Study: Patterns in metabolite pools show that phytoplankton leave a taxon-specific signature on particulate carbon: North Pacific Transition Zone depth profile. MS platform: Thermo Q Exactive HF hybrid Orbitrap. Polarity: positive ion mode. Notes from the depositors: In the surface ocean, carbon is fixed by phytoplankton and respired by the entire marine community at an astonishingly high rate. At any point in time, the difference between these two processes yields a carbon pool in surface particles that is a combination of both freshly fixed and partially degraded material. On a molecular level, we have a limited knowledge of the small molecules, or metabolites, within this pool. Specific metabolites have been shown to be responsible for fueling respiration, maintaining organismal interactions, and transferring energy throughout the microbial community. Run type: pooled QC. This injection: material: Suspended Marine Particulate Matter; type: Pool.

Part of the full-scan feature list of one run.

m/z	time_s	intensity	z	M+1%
61.040	5	3.4e6	-	-
118.065	5	1.8e6	-	-
99.056	5	6.6e5	-	-
231.116	5	5.6e5	-	-
89.035	5	4.2e5	-	-
228.069	5	3.2e5	-	-
129.066	5	3.0e5	-	-
87.056	5	2.8e5	-	-
60.045	5	2.7e5	-	-
138.066	5	2.4e5	-	-
113.108	5	3.7e7	-	-
116.107	5	1.2e7	-	-
112.076	5	1.2e7	-	-
88.076	5	8.7e6	1	4
96.081	5	8.3e6	-	-
130.086	5	7.9e6	-	-
98.097	5	5.4e6	-	-
100.113	5	3.6e6	-	-
70.066	5	2.0e6	1	2
132.102	5	1.3e6	-	-
86.061	5	1.3e6	-	-
85.077	5	8.1e5	-	-
102.092	5	6.9e5	1	6
68.050	5	5.2e5	-	-
104.071	5	5.0e5	-	-
129.102	5	4.8e5	-	-
154.086	5	4.1e5	-	-
130.967	5	3.7e5	-	-
118.123	5	3.4e5	-	-
86.097	5	2.8e5	-	-
156.991	5	2.4e5	-	-
74.097	6	2.3e8	1	5
72.081	6	9.5e7	1	5
111.092	6	7.6e7	-	-
139.123	6	6.6e7	-	-
125.108	6	1.7e7	-	-
97.077	6	9.7e6	-	-
114.092	6	5.6e6	1	6
102.128	6	4.6e6	1	6
99.092	6	3.0e6	-	-
167.154	6	2.2e6	-	-
75.094	6	8.1e5	-	-
156.150	6	5.0e5	-	-
134.118	6	4.0e5	-	-
434.162	6	3.2e5	-	-
73.079	6	3.0e5	-	-
60.082	6	2.6e5	-	-
87.092	7	1.3e6	-	-
89.108	7	4.2e5	-	-
128.954	7	4.1e5	-	-
168.069	8	8.3e5	-	-
80.050	9	5.3e5	-	-
324.077	10	1.4e6	-	-
270.148	10	9.7e5	1	10
369.135	10	7.5e5	-	-
397.166	10	6.3e5	-	-
257.153	11	1.6e6	1	9
149.014	11	1.4e6	1	4
428.276	11	1.3e6	-	-
284.197	12	4.4e5	1	18
341.104	14	1.8e6	1	6
94.066	14	9.7e5	1	7
296.046	15	8.1e6	1	4
269.035	15	7.2e5	-	-
398.994	15	3.3e5	-	-
429.279	15	2.8e5	-	-
108.081	15	2.7e5	1	9
84.064	22	3.9e5	-	-
178.123	32	2.7e5	-	-
61.040	51	4.6e5	-	-
61.040	55	4.5e5	-	-
92.037	55	3.5e5	-	-
88.113	62	3.1e6	-	-
324.846	65	3.8e5	-	-
88.076	68	6.2e5	-	-
445.165	80	8.1e5	-	-
72.081	94	3.6e5	-	-
333.206	98	3.1e5	1	19
299.201	100	5.6e5	1	23
321.243	100	3.7e5	1	27
317.211	100	3.6e5	1	22
339.253	103	1.0e6	1	22
217.107	104	5.0e5	-	-
401.306	104	2.6e5	1	23
391.285	105	4.1e5	1	23
163.133	106	3.6e5	-	-
311.222	109	5.8e5	1	20
171.149	109	4.6e5	1	9
196.170	109	2.5e5	-	-
172.133	111	3.2e5	-	-
375.290	111	3.0e5	1	18
99.092	112	5.2e5	-	-
432.281	114	2.5e5	-	-
190.032	115	1.1e6	1	10
135.102	115	4.2e5	-	-
241.118	115	3.5e5	-	-
388.254	116	6.0e5	1	16
207.059	116	6.0e5	1	10
322.848	116	3.1e5	-	-
191.031	117	2.5e5	-	-
344.228	117	7.8e5	1	15
300.202	120	8.4e5	1	13
188.958	120	6.8e5	-	-
190.957	120	6.6e5	-	-
279.890	120	3.4e5	-	-
245.186	120	3.2e5	1	13
283.175	120	3.0e5	-	-
277.890	120	2.8e5	-	-
192.160	121	3.6e5	-	-
244.191	122	5.9e5	1	14
226.180	122	5.5e5	1	14
123.092	123	5.3e5	-	-
166.134	123	2.4e5	-	-
239.149	125	1.1e6	1	10
256.175	125	5.8e5	1	11
226.144	129	7.1e5	1	14
385.110	129	3.1e5	1	15
114.092	130	2.4e6	1	6
186.113	130	6.9e5	1	7
253.191	130	5.1e5	1	19
195.123	131	3.3e6	1	9
212.149	131	6.4e5	-	-
119.086	132	6.1e5	-	-
231.170	133	4.4e5	1	13
181.026	134	4.1e5	-	-
183.102	135	1.5e6	1	10
165.091	135	1.1e6	-	-
119.086	135	7.0e5	1	11
218.139	135	5.9e5	1	12
91.055	135	5.7e5	1	7
147.080	135	4.2e5	-	-
123.081	135	2.5e5	-	-
202.180	136	1.0e6	1	11
246.170	136	4.0e5	-	-
137.096	136	3.7e5	-	-
227.175	137	5.7e5	1	12
210.160	138	3.3e5	-	-
182.118	138	7.0e6	1	10
239.175	138	5.8e6	1	14
132.102	138	1.9e6	1	6
282.170	138	3.2e5	1	15
124.087	139	6.5e6	1	7
151.097	139	3.9e6	1	6
168.123	139	2.6e6	1	7
153.074	139	2.1e6	1	9
125.082	139	1.8e6	1	5
200.128	139	1.7e6	1	11
239.139	139	1.1e6	1	11
100.076	139	8.2e5	-	-
165.114	139	8.1e5	1	7
185.100	139	8.1e5	1	7
247.167	139	5.9e5	-	-
166.098	139	3.8e5	-	-
130.086	139	3.5e5	-	-
211.144	139	2.8e5	-	-
164.107	139	2.7e5	-	-
284.197	139	2.5e5	-	-
167.093	139	2.5e5	-	-
206.139	140	3.6e6	1	10
98.072	140	1.1e6	-	-
97.077	140	7.6e5	-	-
111.056	140	5.5e5	-	-
84.064	141	4.5e5	-	-
101.071	142	3.1e6	1	5
109.076	142	5.4e5	-	-
113.071	142	3.5e5	-	-
125.071	143	1.5e6	1	8
126.066	143	1.2e6	1	6
110.072	143	7.4e5	-	-
226.107	143	5.7e5	1	13
140.082	143	2.5e5	-	-
225.207	144	2.5e5	-	-
284.149	145	5.1e5	-	-
656.253	147	5.2e5	-	-
74.097	149	7.2e6	1	4
296.046	153	3.6e6	-	-
257.153	153	8.4e5	-	-
341.104	153	6.2e5	-	-
269.035	153	3.3e5	-	-
194.104	157	7.3e5	1	9
123.056	162	3.4e5	-	-
260.113	162	3.3e5	1	12
149.014	163	4.1e5	-	-
428.276	164	7.4e5	-	-
398.994	166	3.0e5	-	-
353.936	182	1.8e6	1	5
101.071	182	1.6e6	1	5
322.848	192	5.2e5	-	-
326.844	192	3.3e5	-	-
144.982	195	1.3e7	1	4
233.915	195	5.3e6	1	5
237.911	195	1.0e6	-	-
355.934	195	8.4e5	-	-
324.846	195	6.9e5	-	-
195.081	195	3.5e5	-	-
103.956	196	2.4e5	-	-
150.113	198	2.6e5	-	-
284.149	200	3.1e5	1	15
400.244	201	4.7e5	-	-
198.080	206	2.4e5	-	-
